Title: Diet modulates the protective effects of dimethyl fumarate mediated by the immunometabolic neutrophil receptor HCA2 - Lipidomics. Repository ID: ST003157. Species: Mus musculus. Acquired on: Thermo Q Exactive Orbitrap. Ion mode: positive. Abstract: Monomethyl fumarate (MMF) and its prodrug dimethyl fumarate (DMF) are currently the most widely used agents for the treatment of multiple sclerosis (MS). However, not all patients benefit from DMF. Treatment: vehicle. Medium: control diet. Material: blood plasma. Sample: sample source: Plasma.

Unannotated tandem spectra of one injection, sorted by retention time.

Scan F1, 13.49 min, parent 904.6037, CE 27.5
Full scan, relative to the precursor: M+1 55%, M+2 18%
146.9822 100
653.5497 84
777.5438 39
86.0966 33
836.6177 29
91.9527 20
631.5660 19
555.0851 10
793.8394 8
886.8687 7
153.8869 7
451.9751 7
413.7252 7
87.0975 6

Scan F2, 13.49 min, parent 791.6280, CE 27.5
264.2694 100
184.0740 95
265.2727 48
185.0776 29
262.2535 23
186.0786 20
263.2575 14
91.9498 12
282.2798 9
252.2693 7
91.9554 6
253.2741 6
187.0813 5
283.2827 4
629.6124 4
86.0965 4
506.7991 4
479.3320 3

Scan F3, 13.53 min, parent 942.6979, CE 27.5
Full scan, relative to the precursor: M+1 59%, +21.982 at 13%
219.1760 100
361.2759 96
91.9530 58
364.2648 54
81.0701 50
708.9894 41
433.8776 39
439.7031 38
879.2786 37
550.0817 36
327.8557 36
771.7500 36
268.0734 34
106.1323 33
346.2374 32

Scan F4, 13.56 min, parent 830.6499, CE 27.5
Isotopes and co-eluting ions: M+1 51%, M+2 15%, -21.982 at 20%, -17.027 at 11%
830.6511 100
184.0749 3
91.9520 3
668.6010 1
105.8999 1
536.6837 1
277.9827 1
90.8863 1
78.0579 1
104.0444 1
81.9726 1

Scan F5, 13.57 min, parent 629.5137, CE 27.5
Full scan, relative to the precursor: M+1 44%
629.5141 100
264.2694 33
265.2727 27
262.2533 14
91.9543 11
91.9482 10
263.2585 8
252.2675 7
482.4036 5
108.0963 5

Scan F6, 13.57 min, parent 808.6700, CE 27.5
184.0741 100
146.9822 67
264.2697 65
86.0968 34
262.2534 22
625.5753 21
91.9536 21
625.5037 16
749.5549 12
603.5361 9
361.2369 8
185.0789 8
111.9227 6

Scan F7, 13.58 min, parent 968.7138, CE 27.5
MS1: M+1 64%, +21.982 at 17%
91.9533 100
219.1751 43
778.5352 35
361.2749 34
390.2795 30
574.7843 27
109.1019 23

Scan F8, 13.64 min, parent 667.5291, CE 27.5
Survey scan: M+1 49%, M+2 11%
667.5291 100
91.9494 18
57.0704 16
85.1014 8
91.9547 7
349.3997 6
116.0815 6
587.0264 6
58.9340 5

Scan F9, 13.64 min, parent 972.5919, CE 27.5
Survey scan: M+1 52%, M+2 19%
146.9824 100
653.5500 87
777.5361 52
91.9547 30
631.5656 27
86.0966 27
91.9488 25
836.6088 23
948.3387 18
853.6597 18
735.8246 17
111.8946 16

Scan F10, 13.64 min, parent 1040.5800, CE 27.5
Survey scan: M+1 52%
653.5466 100
91.9532 68
146.9826 54
777.5396 51
836.6168 44
91.9479 31
705.0717 26
783.3293 26
178.8516 24
86.0971 24

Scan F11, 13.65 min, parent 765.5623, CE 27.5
235.0900 100
709.4971 74
91.9499 67
203.1183 56
236.0989 39
120.0811 26
184.0745 22
146.0620 21
359.2308 18
152.0537 17
237.1073 15
189.1032 15
453.8643 15
279.7983 13

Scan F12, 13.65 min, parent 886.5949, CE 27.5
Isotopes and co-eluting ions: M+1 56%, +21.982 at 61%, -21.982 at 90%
222.0141 100
91.9523 53
120.9667 22
654.5647 13
584.1104 11
85.1017 11
385.1825 10
234.0894 10
269.9990 10
89.9623 9

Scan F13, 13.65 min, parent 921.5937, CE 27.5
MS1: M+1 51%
91.9533 100
146.9827 84
653.5512 49
836.5996 43
347.9549 22

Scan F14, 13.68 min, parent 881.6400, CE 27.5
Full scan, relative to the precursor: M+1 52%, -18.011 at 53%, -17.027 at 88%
91.9505 100
329.9367 30
147.8298 25
89.0209 24
302.6798 23
66.9212 21

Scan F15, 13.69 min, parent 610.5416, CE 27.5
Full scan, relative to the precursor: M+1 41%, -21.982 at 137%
610.5428 100
91.9518 67
220.8303 24
402.6406 23
298.4839 22
198.5143 21
91.2728 21
129.3825 19
61.6852 18

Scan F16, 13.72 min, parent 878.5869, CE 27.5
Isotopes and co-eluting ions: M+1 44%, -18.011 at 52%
627.5366 100
146.9822 77
751.5282 40
605.5494 33
91.9485 31
810.5997 22
91.9545 21
86.0972 20
184.0739 18
459.2256 17
119.9716 13
389.4337 13
89.9541 13
161.0107 12

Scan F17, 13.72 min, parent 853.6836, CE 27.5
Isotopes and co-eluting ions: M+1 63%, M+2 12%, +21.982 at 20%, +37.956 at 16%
184.0740 100
670.6135 85
86.0969 33
794.6030 21
91.9486 18
146.9825 17
185.0783 15
91.9545 13
162.9558 10
758.6243 9
396.6930 8
357.0839 8
197.9613 8
137.0143 8
495.4896 8

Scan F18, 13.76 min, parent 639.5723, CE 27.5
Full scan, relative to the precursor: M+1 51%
335.3303 100
71.0857 95
91.9483 86
91.9543 72
57.0702 65
69.0700 63
81.0700 60
67.0545 60
121.1017 60
97.0651 58
85.1013 58
93.0705 55
95.0862 54
83.0857 52
119.0865 46
97.1019 46
135.1173 42
76.0858 38

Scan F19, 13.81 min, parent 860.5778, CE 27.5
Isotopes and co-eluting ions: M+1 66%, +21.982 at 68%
222.0146 100
91.9486 29
677.5441 23
120.9664 20
91.9545 17
146.9818 16
124.0376 14
317.1871 10
173.8748 10
150.0039 9
85.0593 9

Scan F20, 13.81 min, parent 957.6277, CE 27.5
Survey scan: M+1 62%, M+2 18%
638.5882 100
91.9517 71
762.5761 51
146.9820 18
332.2144 17
86.0967 16
332.8155 16
264.2813 16
476.7944 16
820.6689 16
147.0074 15
941.2645 15

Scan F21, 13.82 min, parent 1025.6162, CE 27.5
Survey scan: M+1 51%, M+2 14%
762.5882 100
638.5859 78
91.9527 74
821.6458 45
86.0968 22
111.8918 20
83.9571 19
288.9450 18
298.8526 18
553.3260 17
93.0337 17
147.8798 17
354.7596 17
166.1334 15

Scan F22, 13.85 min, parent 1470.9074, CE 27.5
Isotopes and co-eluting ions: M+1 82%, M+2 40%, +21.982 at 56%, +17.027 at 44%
204.0873 100
264.2694 73
186.0767 56
126.0554 26
144.0659 21
138.0553 21
618.6194 15
290.0876 14
168.0660 9
282.2797 9
600.6115 7
252.2707 6
366.1405 4
780.6707 3

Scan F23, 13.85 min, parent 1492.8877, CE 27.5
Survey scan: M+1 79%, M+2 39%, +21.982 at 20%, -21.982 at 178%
1185.7998 100
982.7189 9
1448.8951 4

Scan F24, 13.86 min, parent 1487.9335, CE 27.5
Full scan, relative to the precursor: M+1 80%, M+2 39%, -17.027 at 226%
204.0873 100
264.2692 58
186.0768 47
126.0553 22
618.6200 18
138.0553 17
144.0660 16
290.0888 13
282.2794 9
168.0657 9
600.6070 8
252.2691 4
366.1416 4
780.6695 4

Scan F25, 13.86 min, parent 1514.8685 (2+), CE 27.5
1185.7991 100
1514.8674 45
352.0637 13
1496.8459 12
1293.7810 7
1172.8777 6
761.6420 4
588.1912 4
607.9291 4
245.0981 3

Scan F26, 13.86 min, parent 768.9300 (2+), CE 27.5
1185.8009 100
352.0625 68
184.0742 28
768.9270 15
1186.7771 15
1514.8286 13
1496.8182 9
982.7122 8
132.9878 7
131.7560 6
1293.7533 6
242.0656 5
1264.3661 5
660.1802 5
852.6205 5
504.2577 4

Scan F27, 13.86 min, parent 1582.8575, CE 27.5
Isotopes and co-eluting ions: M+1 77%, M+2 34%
1185.8014 100
1004.7021 29
1207.7706 23
1373.4075 20
1165.4272 19
823.0700 17
191.1827 13
231.7159 11
189.0333 11
170.9394 10
148.2150 10
134.5850 9
117.5240 8

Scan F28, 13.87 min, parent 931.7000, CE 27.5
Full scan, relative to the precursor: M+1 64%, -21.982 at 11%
931.7057 100
91.9511 59
335.2220 41
651.4638 27
653.4798 22
111.0453 13

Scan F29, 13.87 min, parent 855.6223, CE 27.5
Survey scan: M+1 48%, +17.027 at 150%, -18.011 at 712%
91.9515 100
151.5385 30
307.9137 29
131.8414 26
258.5873 23

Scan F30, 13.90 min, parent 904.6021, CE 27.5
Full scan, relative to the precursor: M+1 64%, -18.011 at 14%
146.9820 100
653.5493 73
777.5415 46
91.9487 41
86.0968 35
836.6127 33
91.9551 26
852.6795 17
631.5681 17
764.9286 17
521.8437 16
588.9097 15
105.1282 15
747.0602 15
230.2038 14
79.0645 13
100.8549 13
83.0318 11

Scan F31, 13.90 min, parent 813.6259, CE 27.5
184.0740 100
185.0775 4
86.0966 3

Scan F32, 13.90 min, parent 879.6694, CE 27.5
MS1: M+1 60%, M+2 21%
879.6613 100
281.1736 62
599.4240 57
762.5781 45
146.9830 44
436.3437 31
638.5869 29
91.9525 26
184.0743 24
103.1071 22
243.0681 22
91.1011 21

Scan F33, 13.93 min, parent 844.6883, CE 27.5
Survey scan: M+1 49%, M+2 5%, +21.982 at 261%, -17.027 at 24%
282.2799 100
664.6226 99
91.9542 96
91.9483 79
264.2691 65
300.2903 61
644.5797 51
60.0448 50
611.6696 43
178.0568 38
109.1288 37
184.0748 36
61.9352 30

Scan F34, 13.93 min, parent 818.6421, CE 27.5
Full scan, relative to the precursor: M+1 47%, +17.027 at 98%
184.0740 100
86.0967 6
91.9489 6
91.9545 6
712.7752 4
703.7722 3

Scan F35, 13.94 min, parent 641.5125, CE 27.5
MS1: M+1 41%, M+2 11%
641.5150 100
91.9531 56
155.0435 20
324.2647 19
54.0421 17
155.9490 17

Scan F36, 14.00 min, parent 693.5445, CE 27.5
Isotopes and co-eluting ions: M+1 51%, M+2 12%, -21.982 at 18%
693.5451 100
91.9507 8
77.0602 5
339.2922 3
284.8840 3
265.3320 2
108.0342 2
127.9555 2
355.2587 2
69.0439 2

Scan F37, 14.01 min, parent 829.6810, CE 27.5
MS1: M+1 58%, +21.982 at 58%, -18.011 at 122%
184.0740 100
86.0966 4
91.9483 3

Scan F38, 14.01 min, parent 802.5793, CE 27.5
184.0740 100
86.0966 4

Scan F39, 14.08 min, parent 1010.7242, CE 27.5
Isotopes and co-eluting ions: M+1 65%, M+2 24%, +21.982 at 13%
651.5381 100
91.9513 62
874.5692 29
219.1745 24
496.3940 18
761.3966 16
115.8722 15

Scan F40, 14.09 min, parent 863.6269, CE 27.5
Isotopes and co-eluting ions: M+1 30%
612.5712 100
736.5583 90
91.9499 63
86.0967 43
146.9825 33
184.0743 30
455.2166 20
687.1655 20
795.6438 19
283.1537 17
144.1646 16
82.0409 15

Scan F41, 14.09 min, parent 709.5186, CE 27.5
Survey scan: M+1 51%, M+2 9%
91.9495 100
268.0246 37
549.6029 37
111.9860 36
172.1351 36
114.0441 32

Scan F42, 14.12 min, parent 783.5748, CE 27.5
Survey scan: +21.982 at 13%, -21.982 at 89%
184.0740 100
91.9497 18
185.0772 12
495.9026 6
600.5099 6
644.3059 6
146.9822 6
433.9619 5
430.1053 5
274.8407 4
190.1604 4

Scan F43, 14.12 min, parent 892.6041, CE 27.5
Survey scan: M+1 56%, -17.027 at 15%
146.9819 100
641.5488 75
184.0739 63
824.5566 48
91.9479 37
86.0967 35
91.9542 34
765.5425 30
619.5716 26
156.0067 15
880.9146 15
783.0005 14

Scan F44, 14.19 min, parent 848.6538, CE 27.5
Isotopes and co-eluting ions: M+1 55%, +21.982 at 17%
184.0740 100
86.0966 4

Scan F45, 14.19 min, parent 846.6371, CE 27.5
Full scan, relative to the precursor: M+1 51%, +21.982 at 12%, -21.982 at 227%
184.0739 100
86.0967 11
146.9823 8
787.5552 6
91.9485 4
663.5781 3
91.9544 3

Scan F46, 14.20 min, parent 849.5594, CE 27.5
184.0740 100
185.0776 11
849.5598 5
86.0967 4

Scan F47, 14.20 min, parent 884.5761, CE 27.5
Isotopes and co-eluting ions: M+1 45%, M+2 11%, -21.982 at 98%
884.5775 100
91.9543 24
91.9483 23
243.9971 12
436.1404 12
555.3921 12
90.9188 12
403.1484 11
676.1373 11
99.8630 11
86.0020 10

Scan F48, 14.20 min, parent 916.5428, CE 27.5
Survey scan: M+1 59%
848.5569 100
167.9802 16
91.9528 15
553.4028 6
388.9669 5
521.8115 5
91.9474 5
85.8846 5
139.0581 5

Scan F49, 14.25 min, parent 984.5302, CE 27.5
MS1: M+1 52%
848.5568 100
91.9499 31
167.9800 12
199.7802 8
454.4005 7
217.2477 7
115.9676 7

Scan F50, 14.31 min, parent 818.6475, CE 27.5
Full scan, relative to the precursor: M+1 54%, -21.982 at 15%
818.6508 100
184.0738 87
91.9540 6
86.0967 6
90.9612 5
91.9481 5
260.3252 3
531.3981 3

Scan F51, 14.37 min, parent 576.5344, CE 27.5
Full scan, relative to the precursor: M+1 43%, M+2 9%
91.9533 100
135.9804 27
85.0816 23
72.6546 23

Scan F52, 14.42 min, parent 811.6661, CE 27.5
184.0740 100
185.0773 7
91.9521 6
86.0967 5
146.9826 5

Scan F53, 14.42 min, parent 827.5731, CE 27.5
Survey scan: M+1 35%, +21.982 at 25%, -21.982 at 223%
184.0738 100
827.5734 93
91.9523 60
185.0777 24
167.9803 18
686.5605 14
389.4615 13
83.9298 11
69.0907 11
73.0058 11

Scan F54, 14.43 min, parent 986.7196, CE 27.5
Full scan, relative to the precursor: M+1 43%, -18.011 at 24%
627.5381 100
341.3080 67
219.1748 62
91.9499 40
142.0273 15
627.4545 11
344.3871 10
71.0860 10

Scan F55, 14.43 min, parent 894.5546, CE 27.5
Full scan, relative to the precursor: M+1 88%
826.5755 100
91.9508 46
167.9812 14
779.8259 11
793.4996 11
94.1159 11
239.8887 10
247.9795 10
96.0124 9

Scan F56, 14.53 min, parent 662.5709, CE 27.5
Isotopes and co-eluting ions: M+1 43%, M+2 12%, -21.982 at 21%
91.9494 100
128.8593 30
261.2903 29
116.1273 26
63.9439 25
61.0418 21

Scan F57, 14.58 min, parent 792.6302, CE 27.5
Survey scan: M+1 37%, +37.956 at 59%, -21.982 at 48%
792.6333 100
184.0739 87
91.9504 34
503.3858 7
88.0704 7
335.8853 6
374.4069 6
379.3397 5
103.9339 5

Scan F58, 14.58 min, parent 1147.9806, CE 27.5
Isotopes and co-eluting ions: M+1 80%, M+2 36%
617.5136 100
553.4608 19
91.9490 6
617.4131 4
502.9844 4
1084.4763 4

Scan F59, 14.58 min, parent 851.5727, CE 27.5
184.0739 100
185.0774 12
851.5743 8
86.0967 4

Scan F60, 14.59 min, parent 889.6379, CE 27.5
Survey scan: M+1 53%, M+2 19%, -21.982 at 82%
638.5864 100
762.5761 62
91.9519 41
86.0969 25
146.9823 14
821.6383 13
230.9318 8

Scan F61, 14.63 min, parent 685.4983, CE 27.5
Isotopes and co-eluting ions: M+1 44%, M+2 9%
91.9494 100
617.5134 90
77.0772 47
91.9547 46
603.2095 42
515.5513 41
362.3637 38
451.2881 37
63.9134 30

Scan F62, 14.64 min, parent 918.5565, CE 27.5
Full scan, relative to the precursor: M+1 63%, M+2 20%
850.5717 100
91.9533 19
184.0740 13
167.9805 10
271.2321 6
111.9463 6

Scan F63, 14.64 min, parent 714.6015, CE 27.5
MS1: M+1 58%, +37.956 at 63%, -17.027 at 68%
91.9501 100
578.5812 46
692.8538 45
280.8594 42
91.9549 40
284.7840 36

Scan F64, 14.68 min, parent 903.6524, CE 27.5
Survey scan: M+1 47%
652.6027 100
776.5952 50
86.0967 22
146.9822 17
835.6701 15
91.9519 11
652.4977 6
184.0746 4
250.8897 3
446.4134 3

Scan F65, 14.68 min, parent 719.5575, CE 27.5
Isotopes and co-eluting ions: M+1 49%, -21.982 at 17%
719.5640 100
184.0744 66
91.9506 48
417.1810 14
330.6688 13
190.1012 13
91.9564 12

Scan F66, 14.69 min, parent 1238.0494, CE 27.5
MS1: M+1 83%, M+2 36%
643.5294 100
617.5139 60

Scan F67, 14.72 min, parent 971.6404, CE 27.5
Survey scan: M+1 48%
652.6031 100
776.5970 63
86.0966 18
835.6683 15
146.9824 10
91.9485 5
91.9544 4

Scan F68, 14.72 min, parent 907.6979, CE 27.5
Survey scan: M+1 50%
907.7055 100
91.9524 55
309.2044 31
627.4608 29
161.1230 17
574.9935 17
94.0713 14

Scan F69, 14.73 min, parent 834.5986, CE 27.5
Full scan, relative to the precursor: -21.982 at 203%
184.0740 100
86.0968 25
652.6031 23
146.9822 13
91.9486 11
91.9545 8
779.5649 6
533.3340 6
589.0350 6
776.5857 6
761.2204 5
775.5331 5
144.9025 5
425.1154 5
626.3975 4
129.8331 4

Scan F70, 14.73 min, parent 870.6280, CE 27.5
91.9531 100
146.9823 81
184.0742 72
811.5633 66
86.0966 58
91.9479 37
369.4280 37
687.5728 37
156.1705 33
201.9470 31
455.8911 31
66.9276 28
215.0200 27

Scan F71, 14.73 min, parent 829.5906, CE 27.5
184.0740 100
185.0774 12
91.9511 4
86.0968 3

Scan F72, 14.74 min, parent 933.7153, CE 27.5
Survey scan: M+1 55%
91.9501 100
933.7142 76
810.4224 26
316.7268 22
149.1302 20
503.0633 20

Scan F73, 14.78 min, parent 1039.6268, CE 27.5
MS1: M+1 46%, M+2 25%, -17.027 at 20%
652.6026 100
776.5918 91
91.9517 46
835.6595 31
549.6417 12
530.5742 11
540.2288 10
1016.3171 10
317.2649 10
210.7710 10
179.9200 9

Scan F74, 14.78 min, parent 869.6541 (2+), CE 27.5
184.0742 100
782.8514 18
1429.7329 17
185.0773 15
626.9559 15
799.5937 15
785.7083 15
697.3182 14
486.4926 14
412.9108 13
529.1465 13
188.0481 11
263.3444 11
220.7235 11
126.1821 7
